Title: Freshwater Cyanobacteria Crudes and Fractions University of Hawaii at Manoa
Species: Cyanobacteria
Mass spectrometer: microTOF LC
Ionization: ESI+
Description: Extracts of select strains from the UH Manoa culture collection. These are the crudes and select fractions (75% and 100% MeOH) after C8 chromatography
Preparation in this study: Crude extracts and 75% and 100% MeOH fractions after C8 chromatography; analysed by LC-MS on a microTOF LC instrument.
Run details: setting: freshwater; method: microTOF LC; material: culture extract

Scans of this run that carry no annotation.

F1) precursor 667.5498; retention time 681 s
Product m/z & Int. \\
235.134 & 34 \\
252.187 & 34 \\
297.122 & 83 \\
331.081 & 45 \\
351.153 & 41 \\
383.334 & 48 \\
389.210 & 45 \\
390.333 & 79 \\
417.460 & 72 \\
455.268 & 31 \\
502.730 & 76 \\
585.154 & 90 \\
605.732 & 100 \\
618.380 & 31 \\
621.983 & 83 \\
626.554 & 28 \\
630.694 & 48 \\
657.843 & 38 \\
662.264 & 31 \\
663.364 & 62 \\
663.840 & 28 \\
664.185 & 41 \\
664.394 & 100 \\
664.892 & 28 \\
665.186 & 31 \\
665.439 & 38 \\

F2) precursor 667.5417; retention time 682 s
Product m/z & Int. \\
271.136 & 6 \\
285.115 & 4 \\
311.285 & 6 \\
312.298 & 2 \\
372.344 & 6 \\
391.325 & 4 \\
413.160 & 3 \\
413.276 & 7 \\
497.314 & 5 \\
498.324 & 4 \\
559.489 & 4 \\
560.349 & 5 \\
646.577 & 3 \\
660.199 & 5 \\
663.873 & 2 \\
663.988 & 2 \\
664.438 & 7 \\
664.711 & 4 \\
665.073 & 2 \\
665.378 & 6 \\
665.501 & 3 \\
665.681 & 3 \\
667.544 & 100 \\

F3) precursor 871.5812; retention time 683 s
Product m/z & Int. \\
271.977 & 15 \\
315.186 & 54 \\
319.223 & 18 \\
326.184 & 22 \\
409.217 & 16 \\
457.202 & 18 \\
506.826 & 17 \\
571.427 & 16 \\
572.425 & 15 \\
585.261 & 13 \\
589.439 & 13 \\
592.253 & 23 \\
593.273 & 48 \\
594.296 & 18 \\
596.268 & 19 \\
599.207 & 13 \\
611.404 & 13 \\
612.419 & 13 \\
613.433 & 15 \\
641.498 & 14 \\
781.219 & 14 \\
805.439 & 13 \\
867.515 & 77 \\
867.660 & 45 \\
868.514 & 100 \\
868.674 & 68 \\
869.269 & 17 \\
869.692 & 40 \\

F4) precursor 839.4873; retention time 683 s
Product m/z & Int. \\
182.959 & 11 \\
183.054 & 9 \\
224.123 & 9 \\
232.162 & 8 \\
270.984 & 13 \\
289.003 & 8 \\
329.030 & 9 \\
377.275 & 10 \\
465.293 & 17 \\
468.337 & 10 \\
473.413 & 10 \\
581.219 & 17 \\
583.248 & 31 \\
584.254 & 19 \\
615.490 & 27 \\
616.510 & 16 \\
632.504 & 8 \\
633.402 & 9 \\
728.502 & 8 \\
744.338 & 9 \\
770.848 & 10 \\
788.827 & 11 \\
834.957 & 11 \\
835.532 & 14 \\
835.759 & 9 \\
837.471 & 100 \\
837.760 & 10 \\
839.480 & 72 \\

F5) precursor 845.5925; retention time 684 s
Product m/z & Int. \\
149.120 & 29 \\
272.166 & 36 \\
359.238 & 28 \\
409.321 & 28 \\
411.736 & 33 \\
521.269 & 37 \\
549.246 & 37 \\
562.316 & 39 \\
566.417 & 38 \\
615.491 & 39 \\
616.496 & 52 \\
617.501 & 90 \\
618.388 & 35 \\
618.491 & 54 \\
621.357 & 29 \\
622.381 & 32 \\
730.524 & 52 \\
732.539 & 29 \\
733.493 & 54 \\
755.533 & 30 \\
764.173 & 37 \\
828.945 & 38 \\
841.484 & 50 \\
842.027 & 41 \\
842.525 & 33 \\
842.659 & 52 \\
843.590 & 100 \\
844.050 & 33 \\

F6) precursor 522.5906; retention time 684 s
Product m/z & Int. \\
261.968 & 15 \\
270.329 & 6 \\
298.343 & 16 \\
311.870 & 13 \\
315.155 & 14 \\
329.274 & 18 \\
342.204 & 9 \\
371.164 & 11 \\
402.194 & 5 \\
407.916 & 5 \\
409.243 & 4 \\
419.181 & 13 \\
429.436 & 6 \\
460.356 & 9 \\
461.314 & 7 \\
473.482 & 6 \\
483.382 & 20 \\
499.035 & 11 \\
519.375 & 14 \\
519.984 & 4 \\
520.188 & 5 \\
520.349 & 12 \\
520.566 & 12 \\
521.031 & 5 \\
522.591 & 100 \\

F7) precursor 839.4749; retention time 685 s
Product m/z & Int. \\
270.989 & 10 \\
307.216 & 11 \\
329.018 & 14 \\
335.247 & 15 \\
377.243 & 10 \\
379.276 & 9 \\
431.314 & 9 \\
437.198 & 11 \\
462.410 & 10 \\
524.238 & 10 \\
581.221 & 16 \\
582.243 & 16 \\
583.248 & 62 \\
584.209 & 21 \\
585.268 & 9 \\
586.233 & 9 \\
613.475 & 11 \\
615.479 & 54 \\
616.502 & 21 \\
617.522 & 15 \\
687.768 & 12 \\
719.539 & 9 \\
730.504 & 13 \\
835.694 & 18 \\
837.481 & 79 \\
837.700 & 14 \\
837.823 & 25 \\
839.485 & 100 \\

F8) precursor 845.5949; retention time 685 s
Product m/z & Int. \\
256.120 & 12 \\
279.087 & 13 \\
305.208 & 13 \\
344.211 & 13 \\
481.338 & 16 \\
516.675 & 15 \\
549.014 & 14 \\
567.245 & 29 \\
571.434 & 13 \\
579.278 & 12 \\
615.485 & 51 \\
616.481 & 42 \\
617.512 & 26 \\
619.395 & 22 \\
619.506 & 19 \\
622.333 & 15 \\
646.415 & 12 \\
674.450 & 17 \\
702.119 & 15 \\
717.779 & 14 \\
735.512 & 15 \\
771.556 & 13 \\
841.483 & 18 \\
842.640 & 54 \\
843.631 & 44 \\
843.935 & 14 \\
844.089 & 51 \\
845.602 & 100 \\

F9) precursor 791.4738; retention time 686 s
Product m/z & Int. \\
184.073 & 38 \\
195.005 & 60 \\
198.971 & 89 \\
376.129 & 36 \\
431.393 & 55 \\
437.198 & 100 \\
438.772 & 47 \\
511.222 & 51 \\
512.237 & 51 \\
514.401 & 43 \\
515.256 & 45 \\
521.366 & 43 \\
528.405 & 45 \\
575.479 & 36 \\
597.477 & 53 \\
614.486 & 34 \\
627.464 & 51 \\
629.542 & 49 \\
681.447 & 45 \\
684.479 & 43 \\
724.266 & 62 \\
732.541 & 55 \\
786.573 & 36 \\
787.635 & 64 \\
788.272 & 74 \\
788.590 & 47 \\
789.203 & 62 \\
789.467 & 77 \\

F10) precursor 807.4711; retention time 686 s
Product m/z & Int. \\
150.118 & 14 \\
198.967 & 33 \\
249.058 & 13 \\
301.113 & 18 \\
316.333 & 18 \\
339.192 & 13 \\
341.190 & 22 \\
357.211 & 15 \\
360.217 & 16 \\
364.026 & 18 \\
381.141 & 18 \\
431.340 & 14 \\
443.203 & 13 \\
489.272 & 18 \\
505.407 & 28 \\
511.256 & 14 \\
530.385 & 19 \\
583.274 & 15 \\
592.904 & 26 \\
647.420 & 18 \\
665.401 & 21 \\
683.445 & 15 \\
733.439 & 17 \\
750.525 & 14 \\
803.524 & 27 \\
804.277 & 26 \\
805.461 & 100 \\
807.470 & 90 \\

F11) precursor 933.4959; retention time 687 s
Product m/z & Int. \\
259.097 & 16 \\
270.982 & 13 \\
323.116 & 53 \\
325.112 & 18 \\
343.112 & 15 \\
384.233 & 14 \\
404.165 & 13 \\
431.142 & 14 \\
583.248 & 27 \\
640.239 & 13 \\
650.376 & 13 \\
661.477 & 15 \\
728.475 & 14 \\
769.963 & 15 \\
863.495 & 100 \\
864.495 & 65 \\
865.497 & 87 \\
866.505 & 66 \\
867.517 & 28 \\
868.527 & 13 \\
869.100 & 17 \\
914.941 & 16 \\
917.391 & 15 \\
929.608 & 20 \\
929.728 & 28 \\
929.965 & 17 \\
930.604 & 13 \\
931.639 & 99 \\

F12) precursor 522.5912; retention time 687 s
Product m/z & Int. \\
208.220 & 9 \\
239.139 & 7 \\
241.016 & 4 \\
267.037 & 3 \\
270.314 & 11 \\
330.119 & 8 \\
348.315 & 6 \\
358.212 & 5 \\
431.327 & 7 \\
455.309 & 10 \\
473.330 & 6 \\
483.242 & 3 \\
488.074 & 7 \\
497.427 & 7 \\
501.445 & 4 \\
502.916 & 3 \\
518.387 & 4 \\
519.359 & 6 \\
520.581 & 6 \\
520.871 & 3 \\
522.595 & 100 \\

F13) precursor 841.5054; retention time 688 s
Product m/z & Int. \\
240.976 & 13 \\
328.765 & 15 \\
329.020 & 14 \\
335.193 & 12 \\
368.981 & 15 \\
449.222 & 17 \\
565.240 & 12 \\
583.232 & 25 \\
584.265 & 14 \\
603.294 & 12 \\
609.487 & 13 \\
615.485 & 93 \\
616.517 & 19 \\
617.513 & 17 \\
621.360 & 20 \\
659.348 & 12 \\
730.530 & 30 \\
796.346 & 15 \\
798.146 & 12 \\
824.217 & 19 \\
828.193 & 12 \\
837.482 & 26 \\
837.712 & 13 \\
838.169 & 16 \\
838.481 & 46 \\
838.721 & 17 \\
839.488 & 100 \\
839.729 & 23 \\

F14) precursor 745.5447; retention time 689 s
Product m/z & Int. \\
184.061 & 14 \\
200.123 & 19 \\
261.225 & 11 \\
334.220 & 13 \\
379.425 & 14 \\
409.192 & 11 \\
419.364 & 11 \\
433.275 & 14 \\
442.747 & 18 \\
481.310 & 16 \\
505.321 & 11 \\
521.315 & 11 \\
522.313 & 14 \\
547.388 & 11 \\
571.457 & 15 \\
633.430 & 20 \\
634.391 & 15 \\
635.434 & 11 \\
682.129 & 15 \\
715.782 & 12 \\
741.645 & 11 \\
741.852 & 27 \\
742.374 & 25 \\
742.672 & 15 \\
743.482 & 11 \\
743.648 & 12 \\
743.990 & 12 \\
745.543 & 100 \\

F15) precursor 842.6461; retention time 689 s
Product m/z & Int. \\
161.057 & 13 \\
207.097 & 20 \\
215.064 & 15 \\
223.150 & 15 \\
235.090 & 26 \\
252.096 & 13 \\
279.080 & 47 \\
297.096 & 33 \\
317.195 & 15 \\
342.039 & 17 \\
509.240 & 21 \\
561.334 & 18 \\
579.270 & 17 \\
605.293 & 16 \\
615.488 & 42 \\
617.510 & 56 \\
618.513 & 21 \\
673.458 & 35 \\
730.520 & 20 \\
733.472 & 26 \\
739.459 & 16 \\
785.583 & 28 \\
804.191 & 15 \\
839.483 & 100 \\
839.651 & 27 \\
840.486 & 88 \\
840.612 & 27 \\
840.918 & 17 \\

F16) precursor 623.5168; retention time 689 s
Product m/z & Int. \\
149.938 & 10 \\
269.941 & 12 \\
270.945 & 8 \\
274.918 & 14 \\
284.050 & 6 \\
290.924 & 8 \\
293.157 & 12 \\
311.938 & 7 \\
350.950 & 5 \\
351.141 & 5 \\
391.977 & 5 \\
393.965 & 8 \\
413.972 & 7 \\
415.989 & 7 \\
475.969 & 9 \\
477.973 & 12 \\
495.978 & 6 \\
515.300 & 6 \\
539.992 & 8 \\
574.409 & 5 \\
577.285 & 8 \\
586.403 & 6 \\
603.757 & 6 \\
606.564 & 5 \\
620.358 & 10 \\
621.384 & 7 \\
621.499 & 5 \\
623.517 & 100 \\

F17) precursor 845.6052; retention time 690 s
Product m/z & Int. \\
207.102 & 2 \\
233.076 & 3 \\
235.097 & 5 \\
251.091 & 3 \\
269.099 & 3 \\
279.082 & 10 \\
281.082 & 5 \\
297.101 & 6 \\
305.164 & 3 \\
369.214 & 2 \\
449.204 & 3 \\
562.334 & 4 \\
615.492 & 3 \\
617.513 & 7 \\
618.519 & 4 \\
621.350 & 5 \\
673.462 & 9 \\
674.463 & 4 \\
733.480 & 9 \\
734.486 & 6 \\
785.585 & 8 \\
786.588 & 5 \\
787.599 & 3 \\
842.026 & 4 \\
842.637 & 15 \\
843.620 & 7 \\
844.059 & 5 \\
845.604 & 100 \\

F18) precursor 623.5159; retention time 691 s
Product m/z & Int. \\
202.983 & 6 \\
250.913 & 9 \\
267.120 & 8 \\
268.968 & 7 \\
282.280 & 5 \\
286.214 & 6 \\
287.953 & 7 \\
340.390 & 6 \\
351.965 & 5 \\
353.965 & 5 \\
357.319 & 7 \\
383.334 & 6 \\
390.242 & 6 \\
436.505 & 10 \\
437.212 & 7 \\
439.066 & 6 \\
455.978 & 5 \\
475.982 & 11 \\
478.023 & 9 \\
539.983 & 10 \\
557.998 & 8 \\
559.022 & 6 \\
586.434 & 6 \\
606.564 & 7 \\
620.432 & 6 \\
620.887 & 8 \\
621.506 & 6 \\
623.519 & 100 \\

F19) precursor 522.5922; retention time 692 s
Product m/z & Int. \\
270.318 & 3 \\
289.176 & 3 \\
298.332 & 10 \\
365.073 & 11 \\
455.296 & 4 \\
505.235 & 3 \\
519.275 & 5 \\
519.912 & 3 \\
520.304 & 7 \\
520.901 & 3 \\
522.591 & 100 \\

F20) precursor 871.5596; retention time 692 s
Product m/z & Int. \\
207.120 & 21 \\
329.020 & 20 \\
330.038 & 12 \\
352.217 & 16 \\
355.406 & 18 \\
434.284 & 22 \\
492.238 & 13 \\
533.249 & 94 \\
534.255 & 13 \\
572.440 & 16 \\
583.266 & 15 \\
585.253 & 16 \\
589.221 & 16 \\
592.266 & 31 \\
593.261 & 100 \\
594.274 & 45 \\
648.508 & 15 \\
804.263 & 18 \\
805.481 & 17 \\
807.453 & 17 \\
865.495 & 19 \\
866.543 & 24 \\
867.502 & 93 \\
867.803 & 13 \\
868.502 & 37 \\
869.560 & 37 \\
869.703 & 20 \\
871.572 & 84 \\

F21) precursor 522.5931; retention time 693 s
Product m/z & Int. \\
268.278 & 5 \\
276.866 & 6 \\
276.961 & 4 \\
282.248 & 6 \\
298.348 & 6 \\
320.222 & 4 \\
331.186 & 7 \\
353.138 & 7 \\
371.188 & 5 \\
378.246 & 7 \\
431.327 & 6 \\
461.259 & 6 \\
479.242 & 2 \\
517.705 & 3 \\
519.387 & 12 \\
520.294 & 6 \\
520.329 & 3 \\
522.589 & 100 \\

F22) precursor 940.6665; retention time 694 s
Product m/z & Int. \\
186.120 & 22 \\
213.124 & 22 \\
227.158 & 17 \\
300.158 & 18 \\
318.161 & 15 \\
328.153 & 13 \\
338.241 & 16 \\
351.069 & 20 \\
352.181 & 14 \\
374.154 & 28 \\
385.008 & 12 \\
414.158 & 14 \\
501.331 & 13 \\
512.251 & 16 \\
530.180 & 12 \\
531.328 & 12 \\
544.290 & 14 \\
586.326 & 16 \\
587.732 & 14 \\
630.182 & 14 \\
664.119 & 15 \\
687.568 & 13 \\
754.511 & 14 \\
768.673 & 14 \\
825.370 & 16 \\
868.511 & 16 \\
881.667 & 13 \\
940.672 & 100 \\

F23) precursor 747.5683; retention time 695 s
Product m/z & Int. \\
194.998 & 23 \\
268.163 & 10 \\
275.161 & 8 \\
379.239 & 9 \\
384.358 & 9 \\
391.073 & 10 \\
437.198 & 9 \\
439.227 & 8 \\
459.317 & 7 \\
521.293 & 14 \\
539.393 & 14 \\
575.495 & 11 \\
576.489 & 8 \\
617.477 & 13 \\
634.445 & 11 \\
635.436 & 18 \\
636.434 & 11 \\
648.426 & 9 \\
694.363 & 8 \\
710.394 & 13 \\
711.406 & 8 \\
727.564 & 10 \\
727.719 & 10 \\
743.816 & 15 \\
744.661 & 13 \\
745.542 & 31 \\
745.769 & 13 \\
747.573 & 100 \\

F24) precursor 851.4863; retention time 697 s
Product m/z & Int. \\
313.178 & 21 \\
329.020 & 18 \\
346.189 & 19 \\
480.248 & 22 \\
509.211 & 21 \\
534.219 & 19 \\
536.215 & 21 \\
582.458 & 17 \\
583.272 & 19 \\
595.258 & 36 \\
596.013 & 25 \\
675.446 & 18 \\
681.430 & 18 \\
720.001 & 20 \\
736.490 & 18 \\
747.820 & 20 \\
758.369 & 19 \\
760.775 & 27 \\
787.608 & 34 \\
795.250 & 23 \\
846.624 & 47 \\
847.613 & 88 \\
848.620 & 46 \\
848.790 & 47 \\
849.320 & 23 \\
849.532 & 42 \\
849.746 & 29 \\
851.492 & 100 \\

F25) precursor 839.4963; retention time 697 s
Product m/z & Int. \\
207.100 & 10 \\
269.166 & 13 \\
280.078 & 12 \\
297.082 & 15 \\
317.184 & 12 \\
362.265 & 10 \\
432.254 & 11 \\
461.369 & 10 \\
557.200 & 10 \\
559.220 & 21 \\
579.263 & 11 \\
583.248 & 32 \\
584.247 & 10 \\
603.256 & 15 \\
613.460 & 10 \\
615.500 & 18 \\
616.505 & 23 \\
617.512 & 16 \\
705.501 & 10 \\
728.596 & 11 \\
730.511 & 13 \\
739.598 & 10 \\
749.425 & 10 \\
786.573 & 14 \\
816.639 & 11 \\
837.477 & 49 \\
837.785 & 16 \\
839.492 & 100 \\

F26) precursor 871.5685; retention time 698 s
Product m/z & Int. \\
279.151 & 18 \\
305.164 & 17 \\
339.168 & 17 \\
351.165 & 17 \\
407.170 & 18 \\
417.382 & 18 \\
431.923 & 17 \\
533.246 & 28 \\
537.352 & 22 \\
565.219 & 18 \\
584.241 & 25 \\
585.231 & 31 \\
591.257 & 24 \\
592.267 & 42 \\
593.271 & 46 \\
594.267 & 25 \\
595.188 & 21 \\
597.368 & 22 \\
805.461 & 28 \\
809.496 & 19 \\
866.494 & 36 \\
867.509 & 100 \\
867.728 & 29 \\
868.526 & 44 \\
869.006 & 18 \\
869.520 & 45 \\
869.695 & 43 \\
871.562 & 55 \\

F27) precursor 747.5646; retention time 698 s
Product m/z & Int. \\
195.000 & 10 \\
354.061 & 11 \\
374.253 & 11 \\
390.154 & 8 \\
409.179 & 9 \\
437.225 & 9 \\
460.315 & 9 \\
467.371 & 8 \\
521.311 & 9 \\
523.406 & 8 \\
524.315 & 13 \\
541.231 & 9 \\
551.489 & 9 \\
571.480 & 10 \\
620.490 & 15 \\
633.419 & 10 \\
635.444 & 17 \\
650.555 & 14 \\
665.336 & 10 \\
693.354 & 12 \\
709.377 & 31 \\
711.367 & 23 \\
723.460 & 9 \\
743.668 & 9 \\
744.581 & 14 \\
744.703 & 10 \\
745.562 & 36 \\
747.565 & 100 \\

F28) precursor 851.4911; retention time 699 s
Product m/z & Int. \\
279.087 & 22 \\
301.223 & 13 \\
416.067 & 31 \\
432.307 & 15 \\
493.129 & 13 \\
529.285 & 17 \\
542.299 & 17 \\
562.343 & 15 \\
568.375 & 19 \\
569.227 & 13 \\
583.253 & 28 \\
585.262 & 16 \\
626.470 & 16 \\
667.524 & 13 \\
678.953 & 18 \\
680.898 & 14 \\
687.584 & 16 \\
721.456 & 16 \\
795.771 & 14 \\
824.528 & 14 \\
833.521 & 20 \\
845.638 & 14 \\
846.611 & 37 \\
847.615 & 100 \\
848.628 & 29 \\
849.613 & 13 \\
849.851 & 16 \\
851.494 & 69 \\

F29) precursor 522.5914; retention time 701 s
Product m/z & Int. \\
150.126 & 5 \\
270.308 & 16 \\
283.159 & 3 \\
298.343 & 5 \\
346.996 & 11 \\
371.766 & 4 \\
413.182 & 4 \\
423.354 & 4 \\
428.314 & 4 \\
435.254 & 11 \\
459.303 & 8 \\
461.328 & 9 \\
519.258 & 6 \\
519.506 & 4 \\
520.333 & 7 \\
520.443 & 9 \\
520.624 & 2 \\
520.930 & 3 \\
522.591 & 100 \\

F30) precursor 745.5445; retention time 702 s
Product m/z & Int. \\
311.252 & 54 \\
313.279 & 44 \\
327.243 & 42 \\
441.367 & 75 \\
448.345 & 40 \\
456.276 & 35 \\
484.083 & 35 \\
488.398 & 46 \\
505.335 & 35 \\
523.320 & 54 \\
548.462 & 40 \\
551.479 & 37 \\
573.478 & 37 \\
573.798 & 83 \\
574.486 & 38 \\
591.524 & 38 \\
633.412 & 46 \\
635.441 & 54 \\
645.411 & 42 \\
661.379 & 37 \\
663.397 & 37 \\
667.524 & 42 \\
709.367 & 35 \\
730.300 & 77 \\
742.573 & 46 \\
742.710 & 56 \\
743.617 & 35 \\
745.547 & 100 \\

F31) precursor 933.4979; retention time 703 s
Product m/z & Int. \\
343.112 & 11 \\
416.458 & 9 \\
460.780 & 9 \\
475.260 & 10 \\
583.231 & 11 \\
584.246 & 16 \\
607.239 & 13 \\
608.355 & 12 \\
610.369 & 18 \\
613.254 & 11 \\
615.356 & 16 \\
646.772 & 10 \\
714.401 & 14 \\
739.528 & 11 \\
785.447 & 10 \\
830.598 & 12 \\
843.508 & 9 \\
851.822 & 11 \\
863.493 & 21 \\
864.477 & 15 \\
865.508 & 100 \\
866.504 & 73 \\
867.509 & 11 \\
868.480 & 11 \\
894.750 & 13 \\
929.110 & 16 \\
930.684 & 11 \\
931.681 & 19 \\

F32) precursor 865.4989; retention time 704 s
Product m/z & Int. \\
216.976 & 3 \\
228.968 & 3 \\
235.085 & 3 \\
270.987 & 9 \\
272.987 & 3 \\
301.216 & 3 \\
329.017 & 3 \\
402.079 & 4 \\
583.246 & 26 \\
584.242 & 15 \\
585.260 & 6 \\
590.222 & 3 \\
607.259 & 7 \\
608.255 & 4 \\
609.259 & 12 \\
610.269 & 6 \\
611.262 & 3 \\
611.420 & 2 \\
615.435 & 3 \\
722.963 & 3 \\
838.239 & 2 \\
840.511 & 3 \\
849.331 & 4 \\
861.494 & 3 \\
862.770 & 5 \\
863.486 & 37 \\
863.738 & 5 \\
865.497 & 100 \\

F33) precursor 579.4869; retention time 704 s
Product m/z & Int. \\
227.024 & 17 \\
277.163 & 11 \\
288.050 & 7 \\
292.209 & 11 \\
294.239 & 10 \\
298.332 & 20 \\
301.113 & 11 \\
305.186 & 12 \\
326.377 & 8 \\
369.287 & 11 \\
395.004 & 11 \\
401.261 & 6 \\
404.191 & 11 \\
497.058 & 10 \\
531.458 & 10 \\
535.462 & 7 \\
541.409 & 9 \\
542.774 & 5 \\
575.250 & 14 \\
575.449 & 13 \\
575.556 & 9 \\
576.387 & 15 \\
576.918 & 5 \\
577.358 & 28 \\
579.494 & 100 \\

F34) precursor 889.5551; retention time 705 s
Product m/z & Int. \\
352.133 & 15 \\
514.230 & 14 \\
533.217 & 49 \\
549.229 & 31 \\
550.261 & 21 \\
551.227 & 22 \\
559.218 & 15 \\
579.238 & 14 \\
591.253 & 24 \\
593.228 & 100 \\
594.240 & 28 \\
605.528 & 14 \\
609.270 & 46 \\
610.264 & 30 \\
611.241 & 37 \\
611.431 & 18 \\
612.246 & 17 \\
613.266 & 31 \\
633.232 & 14 \\
735.875 & 15 \\
827.650 & 17 \\
870.561 & 22 \\
885.696 & 25 \\
886.591 & 24 \\
886.725 & 14 \\
887.569 & 57 \\
887.986 & 21 \\
889.544 & 15 \\

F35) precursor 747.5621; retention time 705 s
Product m/z & Int. \\
240.136 & 10 \\
279.055 & 7 \\
399.208 & 9 \\
407.157 & 12 \\
417.121 & 7 \\
431.221 & 7 \\
470.298 & 9 \\
503.288 & 11 \\
510.305 & 12 \\
521.311 & 15 \\
538.357 & 11 \\
551.491 & 12 \\
587.253 & 7 \\
596.278 & 10 \\
598.365 & 16 \\
614.945 & 8 \\
617.461 & 7 \\
633.436 & 8 \\
698.577 & 9 \\
709.390 & 29 \\
711.355 & 10 \\
724.472 & 8 \\
743.947 & 10 \\
744.490 & 13 \\
744.680 & 7 \\
744.877 & 9 \\
745.545 & 45 \\
747.560 & 100 \\

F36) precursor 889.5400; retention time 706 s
Product m/z & Int. \\
270.979 & 18 \\
442.855 & 16 \\
460.227 & 21 \\
505.235 & 19 \\
518.227 & 19 \\
519.200 & 20 \\
531.258 & 18 \\
533.197 & 33 \\
544.379 & 20 \\
549.247 & 18 \\
555.231 & 18 \\
561.209 & 26 \\
562.211 & 31 \\
590.362 & 25 \\
591.252 & 62 \\
592.258 & 21 \\
593.244 & 100 \\
594.243 & 25 \\
609.263 & 24 \\
610.257 & 27 \\
611.257 & 34 \\
613.223 & 19 \\
688.471 & 26 \\
714.401 & 22 \\
772.460 & 18 \\
881.301 & 20 \\
887.571 & 33 \\
887.861 & 18 \\

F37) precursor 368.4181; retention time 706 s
Product m/z & Int. \\
162.022 & 16 \\
215.064 & 18 \\
285.901 & 9 \\
309.118 & 7 \\
325.330 & 14 \\
335.317 & 18 \\
348.149 & 16 \\
366.133 & 7 \\
368.421 & 100 \\

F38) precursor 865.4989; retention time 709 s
Product m/z & Int. \\
232.182 & 2 \\
267.016 & 2 \\
270.988 & 4 \\
288.993 & 2 \\
301.210 & 2 \\
327.223 & 2 \\
329.026 & 8 \\
437.278 & 2 \\
466.201 & 2 \\
554.570 & 2 \\
573.249 & 2 \\
583.250 & 27 \\
584.254 & 10 \\
585.268 & 3 \\
593.246 & 2 \\
607.250 & 5 \\
608.251 & 2 \\
609.263 & 11 \\
610.262 & 4 \\
611.290 & 6 \\
685.346 & 2 \\
696.691 & 2 \\
813.328 & 2 \\
817.879 & 2 \\
823.704 & 2 \\
826.946 & 2 \\
863.489 & 22 \\
865.502 & 100 \\

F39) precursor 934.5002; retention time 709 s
Product m/z & Int. \\
232.940 & 21 \\
583.246 & 24 \\
602.692 & 16 \\
609.273 & 20 \\
611.251 & 20 \\
623.240 & 17 \\
677.940 & 23 \\
681.514 & 14 \\
714.470 & 16 \\
748.204 & 23 \\
795.807 & 17 \\
805.547 & 14 \\
848.848 & 18 \\
863.481 & 34 \\
864.489 & 32 \\
865.500 & 100 \\
866.501 & 63 \\
867.512 & 35 \\
868.490 & 22 \\
868.739 & 17 \\
869.451 & 18 \\
911.050 & 18 \\
914.539 & 19 \\
915.577 & 14 \\
931.482 & 17 \\
931.698 & 16 \\
932.693 & 23 \\
932.844 & 17 \\

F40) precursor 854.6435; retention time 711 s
Product m/z & Int. \\
246.149 & 7 \\
291.196 & 7 \\
301.212 & 9 \\
302.198 & 8 \\
583.258 & 14 \\
596.246 & 6 \\
599.473 & 9 \\
630.390 & 15 \\
639.481 & 8 \\
679.385 & 11 \\
707.229 & 10 \\
712.392 & 8 \\
723.323 & 9 \\
727.598 & 7 \\
742.522 & 9 \\
743.535 & 9 \\
751.083 & 10 \\
771.468 & 6 \\
778.682 & 9 \\
827.789 & 7 \\
833.485 & 7 \\
850.948 & 8 \\
851.511 & 32 \\
851.971 & 8 \\
852.479 & 19 \\
852.692 & 11 \\
852.847 & 9 \\
854.653 & 100 \\

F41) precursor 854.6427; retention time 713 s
Product m/z & Int. \\
230.998 & 12 \\
250.237 & 10 \\
261.174 & 11 \\
329.031 & 12 \\
347.281 & 16 \\
363.212 & 12 \\
446.242 & 11 \\
518.279 & 10 \\
595.242 & 21 \\
601.519 & 17 \\
604.399 & 18 \\
612.402 & 11 \\
630.385 & 14 \\
631.511 & 10 \\
684.512 & 10 \\
727.529 & 10 \\
742.505 & 29 \\
744.547 & 13 \\
767.454 & 11 \\
779.520 & 14 \\
810.476 & 12 \\
815.165 & 22 \\
828.560 & 16 \\
851.485 & 60 \\
851.761 & 12 \\
852.064 & 11 \\
852.495 & 22 \\
854.645 & 100 \\

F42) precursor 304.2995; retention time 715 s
Product m/z & Int. \\
212.229 & 9 \\
290.185 & 11 \\
302.198 & 4 \\
304.299 & 100 \\

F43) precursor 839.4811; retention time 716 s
Product m/z & Int. \\
164.114 & 15 \\
236.142 & 19 \\
254.978 & 13 \\
304.218 & 15 \\
333.964 & 30 \\
372.344 & 16 \\
379.271 & 16 \\
468.268 & 14 \\
491.036 & 19 \\
517.212 & 15 \\
557.200 & 16 \\
565.223 & 14 \\
582.258 & 18 \\
583.245 & 75 \\
584.250 & 28 \\
585.416 & 13 \\
615.486 & 15 \\
617.502 & 14 \\
666.520 & 16 \\
669.469 & 15 \\
717.420 & 24 \\
737.190 & 27 \\
833.742 & 15 \\
835.989 & 17 \\
836.948 & 26 \\
837.486 & 70 \\
837.743 & 20 \\
839.489 & 100 \\

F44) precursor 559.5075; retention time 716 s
Product m/z & Int. \\
305.175 & 11 \\
310.274 & 14 \\
321.227 & 8 \\
367.159 & 5 \\
372.221 & 11 \\
387.200 & 4 \\
406.231 & 7 \\
407.183 & 8 \\
432.161 & 4 \\
453.258 & 9 \\
455.268 & 10 \\
469.358 & 5 \\
482.541 & 15 \\
515.314 & 15 \\
516.270 & 9 \\
524.384 & 4 \\
556.403 & 10 \\
557.298 & 5 \\
557.432 & 29 \\
557.847 & 5 \\
559.507 & 100 \\

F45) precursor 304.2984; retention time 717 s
Product m/z & Int. \\
212.229 & 34 \\
213.236 & 31 \\
214.019 & 11 \\
232.852 & 6 \\
245.090 & 10 \\
261.153 & 30 \\
302.785 & 6 \\
304.299 & 100 \\

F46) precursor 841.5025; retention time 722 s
Product m/z & Int. \\
169.042 & 9 \\
270.983 & 11 \\
313.268 & 11 \\
329.018 & 7 \\
353.280 & 7 \\
379.274 & 20 \\
579.269 & 14 \\
581.221 & 8 \\
582.209 & 8 \\
583.245 & 27 \\
584.259 & 28 \\
590.362 & 7 \\
590.795 & 8 \\
603.278 & 7 \\
613.472 & 20 \\
615.491 & 89 \\
616.496 & 32 \\
617.508 & 97 \\
618.504 & 23 \\
619.548 & 11 \\
641.627 & 7 \\
685.914 & 7 \\
733.802 & 9 \\
837.474 & 48 \\
838.478 & 74 \\
839.243 & 7 \\
839.485 & 100 \\
841.502 & 49 \\

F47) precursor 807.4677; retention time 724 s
Product m/z & Int. \\
198.969 & 45 \\
199.972 & 5 \\
216.983 & 6 \\
272.166 & 4 \\
279.908 & 6 \\
340.187 & 6 \\
341.196 & 14 \\
342.208 & 4 \\
409.166 & 4 \\
437.189 & 6 \\
489.246 & 5 \\
511.230 & 7 \\
529.242 & 5 \\
537.648 & 4 \\
549.209 & 4 \\
599.863 & 4 \\
603.538 & 5 \\
625.521 & 6 \\
632.472 & 6 \\
633.505 & 4 \\
637.452 & 4 \\
736.723 & 5 \\
749.489 & 6 \\
781.985 & 4 \\
787.452 & 5 \\
799.047 & 5 \\
805.449 & 55 \\
807.469 & 100 \\

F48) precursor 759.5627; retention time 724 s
Product m/z & Int. \\
147.118 & 9 \\
184.070 & 9 \\
190.160 & 8 \\
194.989 & 15 \\
222.133 & 9 \\
277.205 & 8 \\
301.057 & 9 \\
342.888 & 9 \\
360.229 & 8 \\
423.197 & 8 \\
535.316 & 14 \\
544.706 & 13 \\
563.452 & 11 \\
585.445 & 40 \\
586.441 & 27 \\
587.458 & 27 \\
589.487 & 13 \\
605.465 & 12 \\
647.441 & 12 \\
648.445 & 14 \\
689.207 & 8 \\
722.466 & 9 \\
741.473 & 15 \\
742.448 & 14 \\
743.434 & 11 \\
743.712 & 11 \\
757.369 & 12 \\
759.568 & 100 \\

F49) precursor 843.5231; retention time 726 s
Product m/z & Int. \\
283.017 & 8 \\
301.212 & 5 \\
312.862 & 6 \\
313.283 & 5 \\
314.284 & 7 \\
339.295 & 5 \\
353.259 & 7 \\
377.259 & 11 \\
378.272 & 5 \\
379.281 & 8 \\
380.272 & 5 \\
511.242 & 6 \\
579.274 & 9 \\
583.249 & 6 \\
584.249 & 8 \\
605.289 & 16 \\
606.278 & 6 \\
615.488 & 62 \\
616.487 & 32 \\
617.505 & 100 \\
618.509 & 58 \\
619.521 & 15 \\
749.495 & 5 \\
839.490 & 16 \\
839.772 & 5 \\
840.498 & 18 \\
841.501 & 28 \\
843.521 & 30 \\

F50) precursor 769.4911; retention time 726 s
Product m/z & Int. \\
195.003 & 51 \\
198.973 & 39 \\
214.961 & 28 \\
216.976 & 20 \\
263.238 & 22 \\
337.105 & 17 \\
437.185 & 18 \\
448.966 & 18 \\
484.265 & 18 \\
486.330 & 20 \\
489.252 & 31 \\
499.249 & 20 \\
534.283 & 20 \\
574.486 & 24 \\
575.503 & 79 \\
576.501 & 21 \\
577.509 & 51 \\
578.519 & 25 \\
580.525 & 37 \\
597.469 & 29 \\
598.482 & 31 \\
599.493 & 37 \\
699.065 & 26 \\
719.915 & 20 \\
762.095 & 25 \\
766.520 & 20 \\
767.477 & 82 \\
769.487 & 100 \\

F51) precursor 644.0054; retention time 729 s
Product m/z & Int. \\
248.897 & 23 \\
313.273 & 26 \\
316.855 & 20 \\
323.081 & 19 \\
340.414 & 24 \\
341.143 & 22 \\
347.020 & 23 \\
398.444 & 24 \\
408.148 & 24 \\
423.171 & 24 \\
451.820 & 32 \\
462.232 & 30 \\
468.061 & 20 \\
479.117 & 30 \\
491.050 & 24 \\
495.723 & 22 \\
496.987 & 23 \\
499.124 & 33 \\
501.174 & 22 \\
506.281 & 24 \\
512.208 & 25 \\
558.676 & 20 \\
569.196 & 20 \\
590.269 & 19 \\
600.956 & 20 \\
631.767 & 20 \\
642.375 & 33 \\
644.000 & 100 \\
